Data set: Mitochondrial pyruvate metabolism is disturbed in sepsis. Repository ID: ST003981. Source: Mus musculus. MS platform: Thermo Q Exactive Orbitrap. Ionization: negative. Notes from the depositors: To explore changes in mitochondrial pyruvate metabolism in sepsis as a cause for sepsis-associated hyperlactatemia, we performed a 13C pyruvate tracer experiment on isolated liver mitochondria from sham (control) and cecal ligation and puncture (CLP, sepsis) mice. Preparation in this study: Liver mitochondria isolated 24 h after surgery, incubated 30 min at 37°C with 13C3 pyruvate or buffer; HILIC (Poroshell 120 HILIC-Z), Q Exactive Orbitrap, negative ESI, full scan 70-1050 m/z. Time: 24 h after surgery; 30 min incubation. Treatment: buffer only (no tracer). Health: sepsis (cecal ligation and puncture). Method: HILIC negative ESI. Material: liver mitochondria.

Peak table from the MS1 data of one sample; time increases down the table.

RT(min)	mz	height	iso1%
4.91	103.040	1.1e6	-
4.92	101.024	2.4e6	-
4.92	113.024	1.9e6	-
4.92	207.657	5.2e5	-
4.94	208.473	5.2e5	-
4.95	439.117	5.8e6	-
4.96	131.035	1.2e6	-
4.96	305.994	1.1e6	8
4.96	417.122	9.7e5	-
4.96	684.124	5.7e5	-
4.99	101.024	2.3e6	-
4.99	119.035	1.9e6	-
4.99	177.040	7.2e5	-
5.00	235.973	6.6e6	-
5.00	116.928	2.6e6	-
5.00	323.983	6.5e5	-
5.00	81.953	4.5e5	-
5.00	113.024	1.9e6	-
5.00	159.030	1.4e6	-
5.00	122.025	1.3e6	-
5.00	121.029	1.3e6	-
5.00	115.040	1.2e6	-
5.00	143.035	1.1e6	-
5.00	440.121	9.7e5	-
5.01	210.068	8.6e6	8
5.01	156.012	1.7e6	-
5.02	140.108	1.5e6	-
5.02	420.134	1.5e6	-
5.02	155.002	1.3e6	-
5.03	533.077	9.4e5	-
5.03	208.081	6.6e5	-
5.04	209.064	5.7e6	-
5.04	89.024	1.1e6	-
5.05	113.024	1.9e6	-
5.05	211.071	7.9e5	-
5.05	207.657	5.9e5	-
5.06	119.035	1.9e6	-
5.06	156.012	1.7e6	-
5.06	122.025	1.5e6	12
5.06	94.030	1.5e6	7
5.06	166.087	1.4e6	12
5.06	121.029	1.2e6	-
5.06	93.972	6.9e5	-
5.07	87.009	8.5e5	-
5.08	419.131	9.3e6	-
5.08	546.288	7.4e6	24
5.08	81.953	4.4e5	-
5.09	103.040	1.1e6	-
5.09	208.035	6.8e5	-
5.10	87.045	3.3e6	6
5.10	208.079	8.2e5	-
5.11	441.113	5.8e5	-
5.12	155.002	1.3e6	-
5.13	235.973	6.8e6	-
5.13	101.024	2.5e6	-
5.13	119.035	2.2e6	-
5.13	115.040	1.2e6	-
5.14	116.928	2.4e6	-
5.14	113.024	1.8e6	-
5.14	99.009	9.6e5	-
5.16	211.063	3.5e6	-
5.17	308.988	1.8e6	-
5.17	156.012	1.7e6	-
5.17	75.009	1.6e6	-
5.18	119.035	1.6e6	-
5.18	140.108	1.4e6	-
5.19	417.121	7.5e5	-
5.20	155.002	1.4e6	-
5.20	121.029	1.2e6	-
5.20	164.071	1.1e6	-
5.20	134.894	9.8e5	-
5.20	207.658	5.6e5	-
5.20	79.957	1.2e7	-
5.20	234.975	7.2e6	-
5.21	417.122	6.6e5	-
5.21	209.073	4.7e5	-
5.24	119.035	2.1e6	-
5.24	113.024	2.0e6	-
5.24	121.029	1.1e6	-
5.25	79.957	1.2e7	-
5.25	101.024	2.5e6	-
5.25	75.009	1.3e6	-
5.25	89.024	1.3e6	-
5.25	122.025	1.2e6	-
5.25	166.087	1.2e6	-
5.25	115.040	1.2e6	-
5.25	208.075	1.0e6	-
5.25	143.035	1.0e6	-
5.25	208.473	5.1e5	-
5.26	85.029	7.6e5	-
5.27	208.078	7.1e5	-
5.29	121.029	1.1e6	-
5.29	81.953	4.6e5	-
5.30	87.045	2.9e6	-
5.30	93.972	6.2e5	-
5.31	235.973	7.0e6	-
5.31	115.040	1.0e6	-
5.32	79.957	1.3e7	-
5.32	115.921	1.0e6	-
5.32	366.052	4.6e5	-
5.33	156.012	1.6e6	-
5.33	616.330	7.0e5	-
5.33	417.121	6.6e5	-
5.34	116.928	2.9e6	-
5.34	208.473	4.5e5	-
5.35	89.024	1.2e6	-
5.38	119.035	2.0e6	6
5.38	115.921	1.2e6	-
5.39	234.975	7.6e6	-
5.39	211.063	3.3e6	-
5.39	210.071	2.1e6	-
5.39	113.024	2.1e6	-
5.39	75.009	1.6e6	-
5.39	122.025	1.4e6	-
5.39	93.972	5.6e5	-
5.39	417.150	4.3e5	-
5.41	101.024	2.5e6	-
5.41	119.035	2.5e6	-
5.41	113.024	2.2e6	-
5.42	87.045	3.1e6	-
5.42	155.002	1.8e6	-
5.43	290.066	4.8e6	-
5.43	306.040	1.8e6	-
5.45	79.957	9.8e6	-
5.45	384.025	3.6e6	12
5.47	161.045	3.9e6	-
5.47	101.024	2.3e6	-
5.47	75.009	1.3e6	-
5.47	99.009	9.4e5	-
5.48	270.064	4.2e5	-
5.49	208.052	6.5e5	-
5.49	208.143	6.1e5	-
5.50	156.012	1.9e6	-
5.50	386.020	1.6e6	-
5.51	234.975	8.3e6	-
5.51	208.144	5.0e5	-
5.51	93.972	4.8e5	-
5.52	79.957	1.0e7	-
5.52	357.999	8.7e5	-
5.52	208.097	6.7e5	-
5.52	618.346	6.6e5	-
5.52	207.986	4.9e5	-
5.53	235.973	8.1e6	-
5.53	113.024	1.8e6	-
5.53	75.009	1.5e6	-
5.53	579.282	5.8e5	-
5.54	156.012	1.7e6	-
5.54	291.070	5.8e5	-
5.56	562.283	6.1e5	-
5.57	578.278	2.4e6	-
5.57	471.237	4.3e5	22
5.58	234.975	9.5e6	-
5.61	503.227	5.0e5	-
5.62	234.975	1.1e7	-
5.62	235.973	8.9e6	-
5.62	271.059	4.4e5	-
5.62	290.066	5.5e6	-
5.62	208.033	5.4e5	-
5.64	276.051	1.1e6	-
5.66	304.051	7.0e5	-
5.68	116.928	1.0e7	-
5.69	141.017	1.1e7	-
5.69	155.002	3.8e6	-
5.71	258.145	4.3e5	-
5.72	113.024	2.0e6	-
5.73	116.928	1.2e7	-
5.75	382.028	4.2e5	-
5.77	115.921	2.9e6	-
5.78	141.017	1.3e7	-
5.81	234.975	1.3e7	-
5.81	156.012	2.0e6	-
5.84	114.056	3.0e6	-
5.92	141.017	1.4e7	-
5.92	194.905	5.8e5	-
5.94	165.075	6.9e5	-
5.98	164.071	7.1e6	-
5.98	246.074	5.5e5	-
6.04	214.070	8.1e5	-
6.05	161.045	4.1e6	-
6.05	115.921	3.5e6	-
6.10	96.009	5.4e5	-
6.16	187.108	3.1e6	9
6.16	219.080	6.5e5	-
6.17	113.024	2.2e6	-
6.18	201.124	1.2e7	10
6.18	231.134	7.7e6	11
6.18	281.113	1.4e6	15
6.18	251.103	4.7e5	-
6.19	283.126	5.1e5	-
6.22	217.119	3.2e6	10
6.22	258.145	1.0e6	11
6.22	132.012	5.4e5	-
6.23	156.103	4.8e6	9
6.23	202.987	7.1e5	-
6.26	141.017	1.3e7	-
6.30	116.928	1.2e7	-
6.30	158.119	7.4e6	8
6.30	335.077	5.5e5	-
6.30	240.121	4.9e5	-
6.31	155.002	4.9e6	-
6.32	213.124	5.4e5	-
6.36	315.166	5.3e5	-
6.44	220.959	1.6e6	-
6.44	302.962	8.7e5	-
6.44	222.955	6.1e5	-
6.44	257.924	5.1e5	-
6.44	448.899	4.7e5	-
6.47	177.968	1.9e6	-
6.48	236.970	1.1e7	-
6.48	174.954	9.6e5	-
6.53	221.957	2.4e6	6
6.53	160.061	7.5e5	-
6.56	244.129	1.5e6	12
6.58	212.075	1.1e7	-
6.62	203.067	7.7e5	-
6.64	146.046	9.7e6	-
6.64	115.921	3.6e6	-
6.64	217.082	1.7e6	10
6.65	215.139	3.6e6	10
6.69	157.091	1.3e7	-
6.69	156.085	1.7e6	-
6.69	112.098	8.3e5	-
6.69	274.029	5.5e5	-
6.69	179.073	4.3e5	-
6.70	128.035	4.4e6	6
6.70	102.056	2.6e6	-
6.70	168.028	2.1e6	-
6.71	262.983	2.1e6	9
6.71	261.985	1.4e6	7
6.71	315.079	5.2e5	-
6.72	228.048	1.2e6	-
6.73	259.129	4.3e5	-
6.73	250.030	4.2e5	-
6.74	219.062	4.7e5	-
6.80	383.112	5.7e5	-
6.82	371.192	1.3e6	17
6.90	132.030	1.0e7	4
6.90	203.067	8.0e5	-
6.90	214.033	5.0e5	-
6.91	113.024	2.2e6	-
6.91	247.970	4.5e5	-
6.97	189.051	4.3e5	-
6.98	171.041	1.1e6	-
6.98	132.066	5.6e5	-
7.04	115.921	3.8e6	-
7.04	113.024	2.1e6	-
7.04	241.011	9.2e5	-
7.05	260.088	1.3e6	12
7.05	248.968	9.6e5	-
7.05	258.037	7.9e5	-
7.09	113.024	2.0e6	-
7.09	154.012	7.9e5	-
7.09	274.103	4.4e5	-
7.10	115.921	3.9e6	-
7.14	233.077	5.9e5	-
7.16	141.019	4.2e5	-
7.20	183.898	4.4e5	-
7.26	113.024	2.1e6	-
7.28	193.035	4.0e6	6
7.28	184.895	8.9e5	-
7.28	247.093	5.1e5	-
7.29	217.082	4.4e5	-
7.34	280.175	5.6e5	-
7.34	322.185	1.6e6	-
7.35	140.986	6.3e5	-
7.37	115.921	4.7e6	-
7.37	140.108	2.7e6	-
7.37	98.061	5.3e5	-
7.37	211.919	4.9e5	-
7.40	271.939	4.9e6	-
7.40	316.120	6.0e5	-
7.40	368.151	4.4e5	-
7.41	353.941	7.1e5	-
7.41	411.934	5.1e5	-
7.45	303.959	1.4e6	-
7.48	115.921	4.8e6	-
7.49	221.092	5.3e5	-
7.54	251.103	2.7e6	-
7.60	262.165	1.0e6	15
7.62	115.921	5.6e6	-
7.64	279.134	7.3e5	-
7.72	208.950	5.0e6	-
7.72	292.129	3.4e6	-
7.72	247.111	3.0e6	9
7.73	155.002	9.7e6	-
7.73	101.024	4.3e6	-
7.73	75.009	3.2e6	-
7.73	89.024	2.9e6	-
7.74	115.921	5.7e6	-
7.74	245.042	3.4e6	-
7.74	224.059	2.1e6	-
7.75	195.051	2.2e6	6
7.75	293.132	5.0e5	-
7.80	165.040	8.2e5	-
7.82	208.064	7.2e6	-
7.82	127.001	3.9e6	-
7.92	318.227	1.1e6	-
7.92	324.092	8.3e5	-
7.96	179.056	2.2e6	-
7.96	233.096	1.0e6	-
8.03	115.921	7.5e6	-
8.03	372.187	1.6e6	15
8.03	135.030	9.5e5	-
8.05	300.126	2.7e6	10
8.05	113.024	2.4e6	-
8.09	115.921	7.7e6	-
8.10	158.118	6.1e6	-
8.11	445.052	7.3e5	-
8.16	206.049	1.1e6	-
8.18	134.047	1.4e7	-
8.19	103.040	1.0e7	-
8.23	235.108	6.3e6	14
8.24	343.089	1.1e6	-
8.24	283.027	6.3e5	-
8.24	502.204	4.2e5	-
8.26	118.030	7.1e5	-
8.27	115.921	9.0e6	-
8.27	312.093	4.4e6	-
8.27	368.119	4.6e5	-
8.28	370.135	2.7e6	16
8.28	383.026	1.8e6	14
8.28	327.106	1.2e6	-
8.28	342.103	1.1e6	-
8.28	105.019	9.2e5	-
8.29	266.088	1.0e7	12
8.29	302.064	8.9e6	11
8.29	329.083	2.0e6	13
8.29	443.048	1.4e6	-
8.29	356.002	1.3e6	-
8.29	408.112	8.8e5	-
8.29	364.064	7.6e5	-
8.29	135.044	6.8e5	-
8.29	356.119	6.3e5	-
8.30	354.103	2.4e6	13
8.30	382.028	2.3e6	9
8.30	442.050	1.2e6	-
8.30	516.205	1.0e6	-
8.30	313.097	5.8e5	-
8.30	355.004	4.8e5	-
8.31	401.128	4.7e6	-
8.31	240.121	5.9e5	-
8.32	221.092	4.4e6	-
8.35	115.921	1.1e7	-
8.35	222.096	4.8e5	-
8.36	237.870	5.0e5	-
8.37	240.870	8.1e5	-
8.37	159.122	5.6e5	-
8.39	292.129	5.9e5	-
8.42	251.103	1.3e6	-
8.43	201.025	3.3e6	13
8.43	172.134	8.4e5	-
8.44	155.002	1.3e7	2
8.44	115.921	1.2e7	-
8.44	94.981	3.1e6	-
8.44	99.009	2.1e6	-
8.44	169.012	1.4e6	-
8.44	254.014	6.5e5	-
8.44	238.869	5.6e5	-
8.44	236.991	4.9e5	-
8.44	139.038	4.8e5	-
8.44	183.027	4.4e5	-
8.44	217.002	7.8e6	6
8.44	223.019	2.5e6	-
8.44	172.958	1.5e6	-
8.44	142.998	9.7e5	-
8.44	290.952	9.7e5	-
8.44	175.024	9.7e5	-
8.44	159.894	5.9e5	-
8.44	160.893	5.6e5	-
8.44	228.993	4.3e5	-
8.45	318.972	2.0e6	-
8.45	299.004	1.1e6	-
8.45	173.009	7.6e5	-
8.45	335.076	7.1e5	-
8.45	221.955	7.0e5	-
8.45	234.871	4.7e5	-
8.46	317.975	8.1e6	8
8.46	341.107	2.7e6	-
8.46	226.996	1.3e6	-
8.46	399.978	1.3e6	-
8.46	398.980	1.0e6	-
8.46	213.926	9.3e5	-
8.46	293.931	9.2e5	-
8.46	327.044	6.5e5	-
8.47	203.023	4.7e5	-
8.49	245.042	1.2e7	7
8.49	156.001	6.7e5	-
8.50	317.980	4.3e5	-
8.52	116.972	8.0e5	-
8.53	143.991	8.4e5	-
8.56	175.962	6.9e5	-
8.56	141.018	5.4e5	-
8.57	211.929	3.0e6	-
8.57	118.927	1.2e6	-
8.57	157.012	9.5e5	-
8.57	305.021	5.9e5	-
8.58	185.043	3.4e6	-
8.58	237.971	7.2e5	-
8.59	147.030	7.1e5	-
8.59	238.947	4.6e5	-
